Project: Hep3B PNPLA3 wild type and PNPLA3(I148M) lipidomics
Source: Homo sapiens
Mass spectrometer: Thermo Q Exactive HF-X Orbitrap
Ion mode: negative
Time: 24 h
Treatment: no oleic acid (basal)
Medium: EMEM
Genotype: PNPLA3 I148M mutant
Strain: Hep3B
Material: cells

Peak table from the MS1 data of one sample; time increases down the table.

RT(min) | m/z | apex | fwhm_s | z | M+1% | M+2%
12.29 | 795.6353 | 9.6e4 | 23 | - | - | -
12.29 | 719.5863 | 6.1e4 | 21 | - | - | -
12.29 | 1410.8468 | 4.5e4 | 4 | 1 | 66 | -
12.29 | 212.9104 | 4.5e4 | 11 | - | - | -
12.29 | 264.9344 | 4.3e4 | 13 | - | - | -
12.29 | 523.5096 | 4.2e4 | 13 | - | - | -
12.29 | 1032.4737 | 3.9e4 | 9 | - | - | -
12.29 | 239.1287 | 3.8e4 | 11 | - | - | -
12.30 | 825.6340 | 2.4e5 | 12 | 1 | 51 | 15
12.30 | 299.9190 | 1.3e5 | 13 | - | - | -
12.30 | 770.5742 | 6.7e4 | 13 | - | - | -
12.30 | 795.5860 | 4.7e4 | 12 | - | - | -
12.30 | 845.5344 | 4.2e4 | 10 | - | - | -
12.30 | 877.6435 | 4.0e4 | 4 | - | - | -
12.32 | 226.9781 | 1.9e5 | 12 | - | - | -
12.32 | 242.9433 | 1.6e5 | 20 | - | - | -
12.32 | 902.6054 | 1.4e5 | 7 | 1 | 60 | -
12.32 | 241.9961 | 8.1e4 | 12 | - | - | -
12.33 | 329.0326 | 1.0e5 | 18 | - | - | -
12.33 | 271.0160 | 7.4e4 | 12 | - | - | -
12.33 | 407.1687 | 6.4e4 | 17 | - | - | -
12.33 | 228.9055 | 4.9e4 | 11 | - | - | -
12.33 | 226.9656 | 4.9e4 | 15 | - | - | -
12.35 | 769.5713 | 1.1e5 | 12 | - | - | -
12.35 | 300.0963 | 9.1e4 | 16 | - | - | -
12.35 | 990.5653 | 5.5e4 | 12 | 1 | 72 | -
12.36 | 212.9788 | 2.6e5 | 65 | - | - | -
12.36 | 910.5793 | 7.6e4 | 10 | - | - | -
12.36 | 960.6627 | 7.4e4 | 8 | 1 | 75 | -
12.38 | 964.5503 | 9.6e4 | 9 | 1 | 65 | -
12.38 | 690.5080 | 6.9e4 | 8 | - | - | -
12.38 | 786.5670 | 6.0e4 | 9 | - | - | -
12.38 | 1249.7771 | 5.5e4 | 6 | - | - | -
12.38 | 924.5852 | 4.9e4 | 4 | - | - | -
12.38 | 1032.5386 | 3.9e4 | 9 | - | - | -
12.39 | 897.5668 | 2.1e5 | 10 | 1 | 37 | -
12.39 | 687.4973 | 1.9e5 | 12 | 1 | 53 | 16
12.39 | 796.5120 | 1.1e5 | 6 | - | - | -
12.39 | 698.5134 | 1.0e5 | 8 | 1 | 48 | -
12.39 | 339.1998 | 6.7e4 | 37 | - | - | -
12.39 | 822.5272 | 4.4e4 | 5 | - | - | -
12.40 | 794.6324 | 3.4e5 | 25 | - | - | -
12.40 | 812.5823 | 3.1e5 | 10 | - | - | -
12.40 | 737.6780 | 6.7e4 | 4 | - | - | -
12.40 | 747.5209 | 4.0e4 | 10 | - | - | -
12.42 | 911.5752 | 1.2e5 | 5 | 1 | 47 | -
12.42 | 724.5303 | 1.1e5 | 7 | 1 | 62 | -
12.42 | 412.3879 | 3.9e4 | 4 | - | - | -
12.43 | 439.4156 | 2.1e5 | 39 | - | - | -
12.43 | 762.5672 | 2.1e5 | 15 | - | - | -
12.43 | 1207.7688 | 1.0e5 | 4 | - | - | -
12.43 | 789.5850 | 3.9e4 | 6 | - | - | -
12.45 | 946.5808 | 2.3e5 | 5 | 1 | 51 | -
12.45 | 249.9779 | 1.3e5 | 34 | - | - | -
12.46 | 425.4000 | 1.9e5 | 48 | - | - | -
12.46 | 808.5105 | 1.4e5 | 5 | 1 | 41 | -
12.46 | 1577.1462 | 1.3e5 | 4 | - | - | -
12.48 | 1612.1505 | 2.4e5 | 4 | 1 | 88 | -
12.48 | 1580.1081 | 2.0e5 | 5 | 1 | 93 | -
12.48 | 779.1722 | 1.9e5 | 7 | - | - | -
12.48 | 743.5366 | 1.5e5 | 7 | - | - | -
12.49 | 908.5204 | 3.5e5 | 9 | 1 | 47 | -
12.49 | 914.5346 | 2.5e5 | 6 | - | - | -
12.49 | 1501.1029 | 2.1e5 | 8 | - | - | -
12.49 | 769.5430 | 1.5e5 | 5 | - | - | -
12.54 | 1606.1238 | 3.7e5 | 5 | 1 | 71 | -
12.54 | 795.5533 | 3.6e5 | 19 | - | - | -
12.54 | 1535.1752 | 3.1e5 | 11 | 1 | 60 | -
12.54 | 1500.1015 | 2.7e5 | 7 | - | - | -
12.54 | 1640.1805 | 2.1e5 | 6 | 1 | 140 | -
12.54 | 892.5407 | 2.0e5 | 8 | - | - | -
12.56 | 811.3095 | 3.6e5 | 10 | - | - | -
12.56 | 797.9266 | 3.4e5 | 6 | - | - | -
12.59 | 201.3945 | 3.0e5 | 17 | - | - | -
12.59 | 302.8292 | 2.2e5 | 29 | - | - | -
12.61 | 201.4000 | 2.4e5 | 17 | - | - | -
12.61 | 1525.1043 | 2.1e5 | 5 | - | - | -
12.61 | 803.1434 | 1.8e5 | 9 | - | - | -
12.62 | 1576.1352 | 3.3e5 | 10 | 1 | 72 | -
12.62 | 804.7660 | 3.1e5 | 14 | - | - | -
12.62 | 918.5546 | 2.8e5 | 18 | - | - | -
12.67 | 1564.0340 | 2.1e5 | 7 | - | - | -
12.68 | 798.9624 | 3.8e5 | 12 | - | - | -
12.68 | 888.5374 | 2.5e5 | 10 | - | - | -
12.68 | 919.5611 | 2.2e5 | 10 | - | - | -
12.68 | 823.6591 | 2.0e5 | 12 | - | - | -
12.68 | 830.1434 | 1.5e5 | 5 | - | - | -
12.69 | 771.5734 | 3.8e5 | 21 | - | - | -
12.69 | 483.4416 | 1.5e5 | 9 | - | - | -
12.71 | 940.5505 | 2.6e5 | 17 | - | - | -
12.71 | 900.5851 | 2.2e5 | 14 | - | - | -
12.71 | 1450.0836 | 1.8e5 | 11 | - | - | -
12.71 | 608.5251 | 1.7e5 | 5 | - | - | -
12.74 | 1617.1849 | 3.4e5 | 13 | 1 | 50 | -
12.74 | 649.5142 | 3.0e5 | 6 | 1 | 63 | -
12.75 | 963.6277 | 3.3e5 | 10 | 1 | 56 | -
12.75 | 793.6296 | 1.6e5 | 20 | - | - | -
12.75 | 207.6529 | 1.2e5 | 10 | - | - | -
12.77 | 816.5752 | 2.1e5 | 19 | - | - | -
12.77 | 207.6481 | 1.3e5 | 19 | - | - | -
